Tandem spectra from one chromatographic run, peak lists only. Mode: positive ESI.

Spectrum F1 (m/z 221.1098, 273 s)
113.0938 -> 5
135.0166 -> 10
151.1449 -> 6
157.0801 -> 16
161.0270 -> 13
164.1015 -> 9
165.0052 -> 9
168.2197 -> 13
177.1255 -> 9
179.1047 -> 7
193.1071 -> 29
202.0940 -> 6
203.1400 -> 100
204.1067 -> 42

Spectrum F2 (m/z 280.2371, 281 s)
167.1411 -> 7
182.2369 -> 10
184.0558 -> 5
220.0473 -> 4
224.0518 -> 5
235.2119 -> 22
245.2555 -> 45
262.1204 -> 21
263.2814 -> 100

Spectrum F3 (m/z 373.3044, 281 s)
102.1361 -> 10
111.0434 -> 16
128.9528 -> 22
151.0750 -> 21
169.0874 -> 13
171.1492 -> 13
187.0961 -> 69
210.1471 -> 18
221.1068 -> 12
233.0830 -> 39
292.2242 -> 12
355.2009 -> 16
356.2161 -> 100
373.3090 -> 59

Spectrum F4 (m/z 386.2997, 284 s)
306.0384 -> 10
310.3474 -> 18
323.1666 -> 19
326.2293 -> 21
328.1997 -> 36
340.1955 -> 11
341.0756 -> 28
343.3730 -> 13
348.3131 -> 23
350.2751 -> 65
351.1585 -> 10
354.2769 -> 30
368.2923 -> 100
369.2474 -> 37

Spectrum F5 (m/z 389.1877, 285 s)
169.1249 -> 24
220.9998 -> 13
222.0536 -> 30
272.0683 -> 12
309.2581 -> 23
327.1880 -> 18
332.1680 -> 18
344.3416 -> 9
345.1819 -> 35
346.2520 -> 10
355.1990 -> 9
358.2849 -> 8
372.1477 -> 100
373.2235 -> 31

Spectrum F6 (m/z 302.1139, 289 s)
201.1751 -> 9
212.1740 -> 18
218.2392 -> 12
219.0943 -> 11
240.1286 -> 20
243.2993 -> 23
255.9169 -> 24
257.0122 -> 48
258.0773 -> 24
267.1507 -> 11
270.1562 -> 10
274.0880 -> 12
284.2115 -> 100
285.1491 -> 31

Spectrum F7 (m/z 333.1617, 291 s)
129.9510 -> 6
183.1436 -> 6
184.2184 -> 5
221.1262 -> 59
222.9514 -> 5
269.2278 -> 10
275.1214 -> 8
291.2435 -> 9
301.0103 -> 9
305.0968 -> 5
313.3282 -> 5
314.2382 -> 7
315.2137 -> 100
316.2771 -> 8

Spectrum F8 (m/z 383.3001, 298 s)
325.2038 -> 100
365.2257 -> 15

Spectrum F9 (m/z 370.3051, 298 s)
95.0838 -> 14
128.9530 -> 35
147.9443 -> 17
191.8965 -> 17
207.0326 -> 14
221.1070 -> 21
231.0560 -> 22
252.0722 -> 14
258.2240 -> 17
262.1717 -> 14
304.3228 -> 16
313.8771 -> 13
328.0807 -> 100
349.0792 -> 15

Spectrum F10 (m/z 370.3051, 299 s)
307.1219 -> 7
325.1854 -> 100
338.1852 -> 5
352.2973 -> 19
353.1823 -> 10

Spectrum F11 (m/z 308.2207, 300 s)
165.0905 -> 10
170.1171 -> 8
175.1113 -> 6
179.1063 -> 4
193.1218 -> 24
205.1217 -> 5
221.1533 -> 5
245.1895 -> 10
255.1736 -> 7
263.2001 -> 10
273.1843 -> 44
290.2104 -> 19
291.1941 -> 100
308.2189 -> 74

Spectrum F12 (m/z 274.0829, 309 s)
152.0185 -> 5
213.1863 -> 11
238.1002 -> 19
239.2669 -> 9
246.0690 -> 13
257.0430 -> 100
257.8098 -> 7

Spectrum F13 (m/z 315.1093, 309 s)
128.1430 -> 100
128.9524 -> 11
129.1462 -> 77
130.1507 -> 11
162.9391 -> 6
208.0387 -> 6
256.1614 -> 7
265.3106 -> 6
283.1079 -> 9

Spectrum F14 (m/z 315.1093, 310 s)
117.0331 -> 10
128.0740 -> 54
129.1103 -> 39
176.0301 -> 10
186.1075 -> 33
187.1154 -> 66
216.0601 -> 12
217.1654 -> 13
269.2544 -> 20
270.0488 -> 30
279.1983 -> 15
283.1804 -> 20
297.2359 -> 100
298.3060 -> 41

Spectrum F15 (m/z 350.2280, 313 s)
184.1797 -> 18
185.1494 -> 15
220.1498 -> 51
224.1622 -> 49
263.1690 -> 59
267.1032 -> 20
270.1567 -> 28
272.1897 -> 15
287.1838 -> 16
296.2614 -> 59
304.9103 -> 19
314.2073 -> 62
332.1981 -> 100
333.1888 -> 29

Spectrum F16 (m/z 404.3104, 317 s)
172.1637 -> 6
185.0643 -> 74
228.1770 -> 14
247.0320 -> 26
259.2315 -> 5
276.1908 -> 100
294.1576 -> 36
323.1560 -> 16
341.1794 -> 56
358.3996 -> 6
359.2331 -> 46
368.2475 -> 4
386.1959 -> 83
387.1947 -> 13

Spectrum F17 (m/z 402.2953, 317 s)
123.9465 -> 30
123.9883 -> 27
167.0420 -> 26
233.0835 -> 31
247.1678 -> 31
274.7656 -> 29
278.8972 -> 30
306.8942 -> 31
364.3096 -> 32
366.2220 -> 100
384.2151 -> 36
384.3343 -> 41
386.7965 -> 33
399.7757 -> 34

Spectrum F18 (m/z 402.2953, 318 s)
185.0550 -> 5
292.2387 -> 5
304.1692 -> 12
321.2635 -> 10
339.1620 -> 100
339.7671 -> 4
344.3068 -> 13
357.1651 -> 83
358.1451 -> 4
366.2004 -> 6
384.2148 -> 23
385.1601 -> 15
402.2983 -> 26

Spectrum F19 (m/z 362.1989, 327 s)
157.1291 -> 7
159.0309 -> 7
205.9994 -> 12
279.0678 -> 98
328.1222 -> 4
344.3755 -> 8
345.1653 -> 100

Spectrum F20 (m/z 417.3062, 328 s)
199.1309 -> 14
325.9229 -> 15
332.2289 -> 26
336.2077 -> 17
344.1357 -> 17
354.2017 -> 42
356.1024 -> 10
357.0120 -> 13
358.9967 -> 88
371.1683 -> 14
372.2271 -> 83
385.2881 -> 31
399.1961 -> 100
400.2756 -> 54

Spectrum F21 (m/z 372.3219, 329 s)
129.0449 -> 7
147.1533 -> 7
242.1850 -> 16
259.2374 -> 13
260.2414 -> 21
290.2006 -> 10
291.1680 -> 11
307.2554 -> 18
309.1557 -> 38
327.1287 -> 100
340.2243 -> 11
354.2530 -> 62
355.1892 -> 26
356.0791 -> 30

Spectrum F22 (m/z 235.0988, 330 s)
96.0696 -> 45
139.9424 -> 34
150.9718 -> 22
152.0079 -> 55
171.1819 -> 22
175.1127 -> 49
179.0706 -> 17
189.1541 -> 100
199.1375 -> 30
204.0721 -> 16
206.0780 -> 82
207.1438 -> 25
217.1965 -> 88
218.1537 -> 91

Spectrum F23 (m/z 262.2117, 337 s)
122.1112 -> 10
148.1216 -> 13
160.0515 -> 23
166.0895 -> 19
196.1387 -> 13
203.0845 -> 11
204.2322 -> 11
206.1204 -> 15
217.1922 -> 47
218.2614 -> 16
233.0738 -> 18
244.2098 -> 100
245.1080 -> 93
246.2891 -> 18

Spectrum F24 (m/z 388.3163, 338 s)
187.0886 -> 10
188.1500 -> 9
233.0942 -> 14
296.1907 -> 8
303.1532 -> 9
320.1844 -> 7
325.2212 -> 37
343.1891 -> 52
350.2889 -> 21
352.3578 -> 20
353.2704 -> 10
356.2368 -> 12
370.1605 -> 100
371.2636 -> 86

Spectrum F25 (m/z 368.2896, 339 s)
194.0969 -> 61
195.0607 -> 8
224.0605 -> 52
238.0742 -> 20
254.0697 -> 8
263.1373 -> 13
268.1438 -> 26
305.1440 -> 13
308.1254 -> 9
310.1265 -> 13
323.1666 -> 22
336.2200 -> 77
350.1976 -> 100
351.2386 -> 30

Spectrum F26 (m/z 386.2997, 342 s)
177.0271 -> 10
187.1102 -> 9
239.1272 -> 13
249.2731 -> 9
271.1833 -> 10
276.1642 -> 14
277.2320 -> 16
283.2297 -> 8
310.2248 -> 15
341.1755 -> 51
350.2862 -> 90
368.2835 -> 100
369.2198 -> 38
371.0789 -> 7

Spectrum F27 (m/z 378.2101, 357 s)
171.0995 -> 6
173.1562 -> 6
208.0660 -> 8
251.1483 -> 5
294.1097 -> 14
295.1200 -> 92
360.2009 -> 20
361.1912 -> 100
378.2110 -> 62

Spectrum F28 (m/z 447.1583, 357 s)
128.9524 -> 51
149.0237 -> 49
154.1224 -> 39
171.1504 -> 33
221.1112 -> 41
249.1176 -> 37
266.8120 -> 25
359.1444 -> 38
395.2903 -> 29
412.3162 -> 33
413.3059 -> 80
429.2162 -> 39
429.3042 -> 27
430.3284 -> 100

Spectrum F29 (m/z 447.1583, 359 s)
141.1674 -> 9
263.1495 -> 9
289.1980 -> 19
294.1547 -> 5
364.1907 -> 5
387.2762 -> 6
400.4188 -> 6
402.3910 -> 11
411.3268 -> 9
412.2757 -> 6
415.2675 -> 6
429.1437 -> 100
430.3401 -> 44
431.1984 -> 9

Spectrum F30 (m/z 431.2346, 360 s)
208.8883 -> 11
210.9506 -> 5
221.0992 -> 15
318.8824 -> 47
320.8774 -> 100
413.2462 -> 10
414.2948 -> 4

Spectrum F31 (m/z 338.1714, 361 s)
149.1697 -> 24
208.1870 -> 30
223.1050 -> 11
224.1313 -> 21
226.1513 -> 13
238.2393 -> 10
250.1160 -> 10
251.1216 -> 9
263.2647 -> 12
292.2979 -> 36
306.3481 -> 43
310.3714 -> 10
320.2592 -> 100
321.2796 -> 76

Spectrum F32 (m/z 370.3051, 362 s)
95.0854 -> 9
144.0608 -> 7
182.1197 -> 9
224.0821 -> 8
228.0905 -> 7
318.2045 -> 10
327.0778 -> 10
328.0805 -> 52
334.2344 -> 100
340.0021 -> 24
353.2440 -> 39

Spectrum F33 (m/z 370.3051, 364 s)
156.0315 -> 10
194.0553 -> 12
212.1706 -> 10
266.1367 -> 18
281.3468 -> 10
294.2150 -> 22
312.1506 -> 16
325.1555 -> 51
328.1425 -> 26
334.2569 -> 48
338.2885 -> 38
343.4216 -> 10
352.1415 -> 50
353.2065 -> 100

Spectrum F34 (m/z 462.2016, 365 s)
261.1180 -> 38
291.2223 -> 18
292.2673 -> 13
294.2512 -> 13
377.2593 -> 13
379.2698 -> 17
404.2159 -> 46
417.2855 -> 26
418.1905 -> 21
427.3986 -> 18
430.2808 -> 35
444.2673 -> 93
445.2144 -> 100
446.3036 -> 13

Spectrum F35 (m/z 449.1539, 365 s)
147.1160 -> 5
260.9918 -> 27
337.0226 -> 58
393.0850 -> 100
449.1474 -> 29

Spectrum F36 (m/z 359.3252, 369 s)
185.0313 -> 45
200.1157 -> 8
210.2563 -> 11
211.1908 -> 17
244.0715 -> 8
275.2369 -> 17
293.1919 -> 28
294.2314 -> 27
311.1659 -> 35
312.3292 -> 14
323.3692 -> 11
341.1898 -> 100
342.2265 -> 64
350.4225 -> 9

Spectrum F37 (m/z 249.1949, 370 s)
165.9510 -> 16
170.0546 -> 5
205.9616 -> 35
214.0289 -> 10
231.1121 -> 21
232.0679 -> 100

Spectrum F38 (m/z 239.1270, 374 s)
125.0149 -> 16
126.0182 -> 14
152.0259 -> 4
153.0291 -> 5
179.0616 -> 8
180.0650 -> 31
183.1164 -> 5
207.0565 -> 8
208.0600 -> 53
221.0917 -> 100

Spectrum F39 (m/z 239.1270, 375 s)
163.1003 -> 11
183.0616 -> 12
208.0233 -> 17
221.0366 -> 100

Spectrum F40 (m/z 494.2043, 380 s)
159.0869 -> 5
162.1775 -> 6
224.9884 -> 15
248.1754 -> 5
271.0839 -> 6
337.0229 -> 45
345.1136 -> 6
393.0854 -> 100
471.4842 -> 5
476.3831 -> 9

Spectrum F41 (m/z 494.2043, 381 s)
238.0055 -> 24
434.3472 -> 6
449.0940 -> 100
459.3325 -> 5
462.3833 -> 9
476.3627 -> 30
477.3716 -> 11

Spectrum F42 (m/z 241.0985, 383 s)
208.9494 -> 16
209.9649 -> 14
222.0048 -> 100
223.0046 -> 99

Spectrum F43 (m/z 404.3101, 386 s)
172.0654 -> 7
212.1957 -> 6
228.2172 -> 14
247.1629 -> 7
261.1871 -> 6
276.2160 -> 22
294.1980 -> 21
341.3295 -> 8
346.0532 -> 11
359.2549 -> 100
372.2859 -> 11
386.3059 -> 25
387.2933 -> 10

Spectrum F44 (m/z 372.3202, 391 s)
227.2786 -> 11
242.2380 -> 11
259.2378 -> 29
260.2336 -> 43
287.0329 -> 12
296.2735 -> 100
309.2350 -> 30
314.2273 -> 18
327.2680 -> 57
334.1797 -> 39
336.1223 -> 11
354.1506 -> 31
355.1936 -> 39
356.1404 -> 54

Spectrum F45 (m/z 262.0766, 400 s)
135.1161 -> 1
178.0203 -> 14
196.0308 -> 1
243.2097 -> 1
244.2130 -> 1
262.0773 -> 100

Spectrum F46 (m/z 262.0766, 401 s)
135.0286 -> 6
147.0800 -> 9
150.1217 -> 12
161.0418 -> 6
163.1886 -> 10
164.1988 -> 16
174.1590 -> 5
177.0588 -> 13
177.9823 -> 100
202.1265 -> 9
233.2498 -> 6
243.0969 -> 75
244.1929 -> 95
245.2303 -> 18

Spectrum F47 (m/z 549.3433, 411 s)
238.0995 -> 44
464.1541 -> 31
486.4152 -> 51
487.2523 -> 53
491.4930 -> 35
502.4447 -> 23
504.7599 -> 47
506.2522 -> 24
514.3592 -> 25
516.8129 -> 55
517.5596 -> 32
530.7280 -> 25
531.4681 -> 100
532.3502 -> 44

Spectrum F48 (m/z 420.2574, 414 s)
171.1486 -> 12
172.1327 -> 11
208.0690 -> 8
215.1272 -> 22
220.0877 -> 15
222.0855 -> 13
235.0804 -> 36
249.0960 -> 56
250.0804 -> 11
263.1116 -> 11
267.2062 -> 56
385.1837 -> 12
402.1556 -> 10
402.2107 -> 100

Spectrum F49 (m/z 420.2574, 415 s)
215.0680 -> 97
249.0692 -> 23
263.1312 -> 6
267.1778 -> 12
276.1622 -> 5
337.1266 -> 5
343.1367 -> 9
357.2392 -> 22
374.2720 -> 4
375.1993 -> 100
388.2257 -> 7
401.2862 -> 7
402.2058 -> 80
403.2270 -> 12

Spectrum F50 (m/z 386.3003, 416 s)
106.8543 -> 5
109.0647 -> 13
147.1174 -> 5
174.8114 -> 6
211.1242 -> 5
241.1958 -> 9
246.0910 -> 14
259.2044 -> 9
276.2346 -> 6
277.2156 -> 11
333.1935 -> 5
341.1762 -> 7
350.2275 -> 12
369.1715 -> 100

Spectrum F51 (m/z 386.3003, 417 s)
206.0554 -> 10
221.1090 -> 18
245.2665 -> 17
275.2119 -> 14
276.2381 -> 40
323.3133 -> 49
326.1542 -> 24
341.1973 -> 37
344.6835 -> 25
350.2733 -> 40
354.3112 -> 35
358.3449 -> 20
368.3010 -> 100
369.2330 -> 77

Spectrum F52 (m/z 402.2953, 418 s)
171.0883 -> 4
339.3164 -> 8
357.2443 -> 100
384.2317 -> 13
385.2809 -> 8

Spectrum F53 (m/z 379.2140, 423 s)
208.0448 -> 5
209.2041 -> 10
225.0995 -> 5
295.1801 -> 21
296.1883 -> 86
329.2715 -> 13
332.3206 -> 13
344.3082 -> 4
347.3008 -> 25
361.2384 -> 34
362.2588 -> 100

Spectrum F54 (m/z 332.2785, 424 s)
154.1985 -> 7
172.0264 -> 12
192.1561 -> 10
197.1864 -> 5
200.7723 -> 5
208.0672 -> 5
250.1014 -> 4
260.2333 -> 9
296.2650 -> 100
314.3259 -> 78

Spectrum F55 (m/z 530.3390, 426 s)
221.0415 -> 100
222.1028 -> 5
347.3307 -> 6
405.3942 -> 4
463.3199 -> 8
467.3638 -> 6
485.2520 -> 7
498.3960 -> 6
512.3530 -> 15
513.3038 -> 11

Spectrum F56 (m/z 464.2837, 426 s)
99.0433 -> 39
128.9524 -> 44
171.1379 -> 100
293.2584 -> 44
429.3136 -> 38
446.3790 -> 53
447.3554 -> 92

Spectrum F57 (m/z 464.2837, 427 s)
113.0881 -> 23
123.0863 -> 12
171.1410 -> 17
334.2638 -> 21
401.1385 -> 13
406.2179 -> 23
419.2661 -> 59
420.2732 -> 15
429.2726 -> 11
432.3716 -> 16
446.3272 -> 100
447.3008 -> 82
448.2852 -> 13
455.9516 -> 12

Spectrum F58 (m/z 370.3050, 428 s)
185.1171 -> 5
242.2159 -> 7
294.1898 -> 40
307.2568 -> 14
311.9321 -> 13
317.1635 -> 5
325.1846 -> 43
326.9518 -> 7
328.0619 -> 4
334.1933 -> 100
338.2130 -> 22
351.3289 -> 5
352.2011 -> 24
353.3128 -> 17

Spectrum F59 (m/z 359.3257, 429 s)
185.0761 -> 25
193.0650 -> 10
210.0632 -> 93
211.0473 -> 31
277.2435 -> 9
293.2777 -> 16
294.1767 -> 39
296.2659 -> 24
311.2189 -> 31
312.2072 -> 16
314.2184 -> 9
324.2704 -> 12
341.2032 -> 28
342.1893 -> 100

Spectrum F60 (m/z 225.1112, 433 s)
55.0322 -> 40
123.0579 -> 6
125.0962 -> 11
143.0950 -> 5
153.0128 -> 100
169.0896 -> 7
179.2107 -> 5
189.1431 -> 23
207.1121 -> 20
208.2588 -> 7

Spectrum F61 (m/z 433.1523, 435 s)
215.0854 -> 8
222.9836 -> 11
244.9497 -> 14
279.0681 -> 36
296.3131 -> 6
318.9156 -> 4
320.9485 -> 61
322.9408 -> 19
335.1964 -> 5
377.0713 -> 94
415.2571 -> 24
416.2543 -> 9
433.1571 -> 100

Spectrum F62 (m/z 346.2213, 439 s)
151.0618 -> 7
158.0242 -> 11
172.1428 -> 14
200.1422 -> 100
286.1089 -> 13
292.2356 -> 18
299.7123 -> 9
300.3293 -> 6
301.1612 -> 9
327.3577 -> 5
328.1742 -> 83
329.2272 -> 59
329.9691 -> 9

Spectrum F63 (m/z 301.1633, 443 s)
129.0221 -> 16
171.0695 -> 11
173.1852 -> 11
191.0305 -> 21
201.0615 -> 11
215.1983 -> 16
219.0501 -> 13
229.1765 -> 12
241.0804 -> 18
257.1878 -> 45
260.1050 -> 10
282.1927 -> 21
283.1502 -> 85
284.3020 -> 100

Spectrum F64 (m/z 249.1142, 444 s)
113.0199 -> 11
123.0863 -> 26
130.0998 -> 8
151.9103 -> 11
165.1360 -> 9
166.0155 -> 33
179.0568 -> 46
206.1207 -> 33
208.0389 -> 5
220.2214 -> 7
221.0754 -> 26
222.1573 -> 13
231.1029 -> 100
232.2208 -> 38

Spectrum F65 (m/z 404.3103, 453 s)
140.0257 -> 7
170.0960 -> 8
182.1533 -> 6
199.1799 -> 6
206.0727 -> 21
265.2268 -> 8
321.1721 -> 100
370.1924 -> 9
387.2188 -> 51

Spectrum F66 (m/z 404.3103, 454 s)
199.0951 -> 7
321.1078 -> 23
341.2390 -> 8
359.2308 -> 100
386.2423 -> 9
387.2116 -> 33

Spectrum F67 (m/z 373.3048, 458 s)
155.0887 -> 7
170.1605 -> 4
172.1457 -> 13
193.0573 -> 34
202.1214 -> 20
210.0820 -> 100
275.2435 -> 10
292.2469 -> 15
310.1991 -> 60
327.7372 -> 12
328.3612 -> 57
341.2607 -> 7
355.2350 -> 17

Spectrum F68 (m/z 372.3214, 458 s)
95.0263 -> 12
111.0434 -> 18
124.9318 -> 12
129.0546 -> 23
129.1649 -> 11
177.8210 -> 11
219.9833 -> 10
290.7397 -> 13
293.9663 -> 15
334.2348 -> 100

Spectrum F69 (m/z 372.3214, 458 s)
129.0552 -> 9
259.2151 -> 6
260.2820 -> 16
309.2269 -> 21
312.0164 -> 6
326.3750 -> 13
327.1398 -> 100
334.2303 -> 26
336.3079 -> 7
340.1969 -> 7
344.1735 -> 7
354.2619 -> 20
355.2923 -> 15
356.1483 -> 11

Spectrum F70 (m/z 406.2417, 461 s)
219.1375 -> 5
276.1218 -> 20
323.1895 -> 11
343.2183 -> 100
360.3661 -> 4
361.2318 -> 81
387.4196 -> 6
388.2464 -> 19
389.3000 -> 29

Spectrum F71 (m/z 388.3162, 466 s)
95.0855 -> 19
163.0750 -> 40
208.8155 -> 11
221.1116 -> 16
261.2222 -> 32
278.2466 -> 38
279.2312 -> 53
296.2601 -> 20
298.1395 -> 11
352.2449 -> 100
370.2906 -> 16
384.1280 -> 10

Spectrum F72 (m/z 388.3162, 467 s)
163.0263 -> 5
185.1275 -> 5
224.1685 -> 5
278.2618 -> 45
294.1948 -> 8
296.2061 -> 100
303.0792 -> 7
325.2742 -> 9
341.2776 -> 7
343.1877 -> 95
352.2479 -> 58
360.2897 -> 5
370.2215 -> 39
371.2079 -> 23

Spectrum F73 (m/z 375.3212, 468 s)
206.0185 -> 10
221.2328 -> 11
222.9967 -> 19
233.0798 -> 32
234.1071 -> 8
247.9781 -> 11
249.1342 -> 8
277.1585 -> 13
294.2751 -> 15
312.3031 -> 25
329.0002 -> 14
330.2860 -> 80
357.2524 -> 100
358.3851 -> 27

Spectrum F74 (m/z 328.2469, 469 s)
117.0921 -> 6
174.9309 -> 16
224.2215 -> 14
250.9289 -> 32
252.0158 -> 100
257.2485 -> 6
265.1719 -> 6
275.2120 -> 13
283.1938 -> 26
292.1844 -> 33
293.1574 -> 31
310.2743 -> 54
311.1468 -> 83
312.0104 -> 6

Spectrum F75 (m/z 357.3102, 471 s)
170.1416 -> 5
172.1539 -> 50
212.0987 -> 13
227.2175 -> 5
239.2104 -> 26
245.1635 -> 10
276.2683 -> 11
292.2554 -> 9
294.1861 -> 61
312.2596 -> 100
339.3169 -> 40
340.2631 -> 5

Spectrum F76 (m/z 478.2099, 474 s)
433.1775 -> 100
459.3614 -> 6
460.3682 -> 24
461.3930 -> 9
478.2114 -> 35

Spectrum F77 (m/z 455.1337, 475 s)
99.9263 -> 2
101.0594 -> 17
167.8815 -> 2
179.7973 -> 2
233.8608 -> 2
263.1100 -> 3
284.0823 -> 2
333.7603 -> 2
455.1346 -> 100

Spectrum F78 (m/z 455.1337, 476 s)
248.9723 -> 10
297.3369 -> 10
321.3188 -> 11
341.1504 -> 17
375.2144 -> 31
392.1826 -> 15
395.0863 -> 21
409.3627 -> 39
410.3002 -> 20
411.0926 -> 10
423.4460 -> 11
436.4102 -> 45
437.3957 -> 100
438.3556 -> 37

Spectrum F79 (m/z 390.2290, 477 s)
168.0932 -> 11
185.1605 -> 17
206.1302 -> 9
261.2649 -> 7
263.0834 -> 22
307.1885 -> 60
331.3062 -> 7
332.1601 -> 9
345.2232 -> 29
352.2523 -> 12
354.2928 -> 25
358.1889 -> 12
372.2508 -> 43
373.2800 -> 100

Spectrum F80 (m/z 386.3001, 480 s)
85.0574 -> 22
144.9817 -> 16
182.9623 -> 18
189.1447 -> 17
276.1866 -> 49
294.3279 -> 21
305.2216 -> 15
309.0754 -> 21
323.2058 -> 100
327.0872 -> 34
341.2030 -> 100
350.3293 -> 44
368.3860 -> 41
369.2510 -> 27

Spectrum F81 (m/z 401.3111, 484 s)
175.1705 -> 6
183.0904 -> 8
201.0747 -> 21
255.2130 -> 13
269.3147 -> 9
271.2165 -> 6
301.1867 -> 10
340.0887 -> 8
355.9609 -> 27
359.3177 -> 10
365.3386 -> 20
369.2874 -> 12
383.2646 -> 100
384.2214 -> 19

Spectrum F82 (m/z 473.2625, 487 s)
308.3229 -> 10
360.2721 -> 10
389.0678 -> 10
410.2514 -> 28
415.2196 -> 14
417.3431 -> 10
428.0973 -> 30
430.3286 -> 12
437.2391 -> 17
438.3312 -> 25
441.3542 -> 25
454.4257 -> 42
455.3071 -> 100
456.4079 -> 28

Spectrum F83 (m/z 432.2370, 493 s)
215.2046 -> 10
216.1696 -> 10
218.0404 -> 15
247.0746 -> 24
261.0608 -> 43
279.1145 -> 25
318.9559 -> 9
320.1170 -> 8
320.9667 -> 38
321.9058 -> 13
377.1265 -> 58
414.2269 -> 28
415.2979 -> 11
432.2324 -> 100

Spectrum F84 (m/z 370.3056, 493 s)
206.1148 -> 6
220.1305 -> 15
316.2222 -> 4
328.0805 -> 11
334.2340 -> 100

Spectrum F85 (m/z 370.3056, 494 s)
288.1292 -> 5
294.2385 -> 5
312.3327 -> 5
325.3545 -> 20
326.7706 -> 5
327.9601 -> 5
334.2137 -> 100
335.2313 -> 8
338.2333 -> 8
352.1668 -> 9
353.1714 -> 10

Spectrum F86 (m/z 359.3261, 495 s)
185.1161 -> 11
193.1457 -> 12
210.1007 -> 100
211.1446 -> 20
276.0769 -> 11
278.0504 -> 9
289.1085 -> 13
293.3069 -> 19
294.2766 -> 41
296.1884 -> 15
312.3515 -> 26
327.2085 -> 10
341.3165 -> 88
342.2198 -> 85

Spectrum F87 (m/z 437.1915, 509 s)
211.0707 -> 2
212.7682 -> 1
322.9114 -> 11
324.8779 -> 12
352.2193 -> 1
353.0826 -> 2
374.2037 -> 1
384.1994 -> 1
392.4248 -> 4
401.2437 -> 1
405.3004 -> 1
419.3450 -> 10
420.2835 -> 3
437.1964 -> 100

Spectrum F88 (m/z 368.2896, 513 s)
195.2048 -> 13
282.9260 -> 16
292.3217 -> 66
294.2703 -> 18
305.2411 -> 35
309.1272 -> 28
310.1289 -> 54
314.2077 -> 11
323.2380 -> 69
327.0614 -> 15
332.1427 -> 17
336.2299 -> 11
350.1605 -> 100
351.2227 -> 27

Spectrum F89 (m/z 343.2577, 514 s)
85.0956 -> 10
175.1146 -> 9
186.1786 -> 68
195.1239 -> 36
200.1493 -> 14
209.2276 -> 15
222.1743 -> 17
278.1464 -> 21
285.3312 -> 100
290.2220 -> 23
295.3655 -> 35
308.3116 -> 10
325.3429 -> 71
343.2565 -> 29

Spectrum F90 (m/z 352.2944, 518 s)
128.9533 -> 11
165.1113 -> 22
194.1147 -> 100
222.1100 -> 28
224.1249 -> 35
233.0702 -> 6
238.1404 -> 45
265.1342 -> 6
270.2398 -> 10
282.1596 -> 14
293.2069 -> 11
316.1700 -> 8
334.1727 -> 15
334.2315 -> 11

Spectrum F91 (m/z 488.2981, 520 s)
192.1921 -> 47
318.2814 -> 28
391.2560 -> 11
401.4367 -> 11
415.2820 -> 60
425.4025 -> 24
443.2517 -> 57
444.1925 -> 10
452.2816 -> 14
453.4013 -> 16
456.4291 -> 21
469.4729 -> 34
470.4657 -> 100
471.4161 -> 54

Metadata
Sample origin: Mus musculus
MS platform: LTQ Orbitrap Velos
Extract: MPLEx chloroform/methanol, lipid phase
Material: brain cortex
Treatment: wild-type West Nile virus
Method: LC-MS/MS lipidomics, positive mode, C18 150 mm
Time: 6 days
Strain: C57BL/6J
Data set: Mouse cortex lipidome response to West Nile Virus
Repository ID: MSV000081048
